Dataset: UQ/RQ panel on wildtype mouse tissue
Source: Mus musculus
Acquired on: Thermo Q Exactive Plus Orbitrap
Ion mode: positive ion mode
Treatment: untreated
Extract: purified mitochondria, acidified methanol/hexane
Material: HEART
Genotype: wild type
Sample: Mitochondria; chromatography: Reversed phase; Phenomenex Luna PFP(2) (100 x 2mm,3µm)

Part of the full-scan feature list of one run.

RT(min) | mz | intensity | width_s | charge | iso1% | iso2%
4.39 | 641.488 | 1.8e4 | 5 | - | - | -
4.39 | 960.724 | 1.8e4 | 6 | - | - | -
4.40 | 773.588 | 8.0e4 | 5 | - | - | -
4.40 | 732.555 | 7.7e4 | 28 | - | - | -
4.40 | 893.679 | 6.3e4 | 6 | 2 | 77 | -
4.40 | 733.555 | 6.2e4 | 12 | - | - | -
4.40 | 787.596 | 5.2e4 | 6 | - | - | -
4.40 | 601.468 | 4.5e4 | 6 | - | - | -
4.40 | 638.494 | 3.7e4 | 3 | - | - | -
4.40 | 636.566 | 3.4e4 | 3 | 1 | 51 | -
4.40 | 918.699 | 3.2e4 | 4 | - | - | -
4.40 | 696.601 | 3.2e4 | 5 | - | - | -
4.40 | 733.418 | 2.6e4 | 6 | - | - | -
4.40 | 639.484 | 2.6e4 | 4 | - | - | -
4.40 | 932.680 | 2.5e4 | 11 | - | - | -
4.40 | 708.604 | 2.3e4 | 2 | - | - | -
4.40 | 606.534 | 1.8e4 | 5 | - | - | -
4.40 | 731.231 | 1.7e4 | 6 | - | - | -
4.41 | 643.537 | 4.0e4 | 2 | - | - | -
4.42 | 775.587 | 4.6e4 | 5 | - | - | -
4.42 | 785.588 | 4.4e4 | 15 | - | - | -
4.42 | 683.534 | 3.3e4 | 6 | - | - | -
4.42 | 861.648 | 3.0e4 | 6 | - | - | -
4.42 | 886.680 | 2.9e4 | 6 | - | - | -
4.42 | 714.440 | 2.6e4 | 3 | - | - | -
4.42 | 713.572 | 2.6e4 | 4 | - | - | -
4.42 | 892.677 | 2.4e4 | 9 | - | - | -
4.42 | 895.172 | 1.9e4 | 6 | - | - | -
4.43 | 680.594 | 7.9e4 | 4 | - | - | -
4.43 | 822.640 | 7.4e4 | 6 | - | - | -
4.43 | 635.539 | 7.2e4 | 4 | - | - | -
4.43 | 824.666 | 6.5e4 | 6 | - | - | -
4.43 | 797.653 | 5.4e4 | 4 | - | - | -
4.43 | 823.656 | 4.7e4 | 4 | - | - | -
4.43 | 894.175 | 4.7e4 | 7 | 2 | 125 | -
4.43 | 834.615 | 4.3e4 | 4 | - | - | -
4.43 | 610.514 | 4.1e4 | 5 | - | - | -
4.43 | 866.690 | 3.9e4 | 5 | - | - | -
4.43 | 876.643 | 3.2e4 | 6 | - | - | -
4.43 | 719.539 | 3.2e4 | 3 | - | - | -
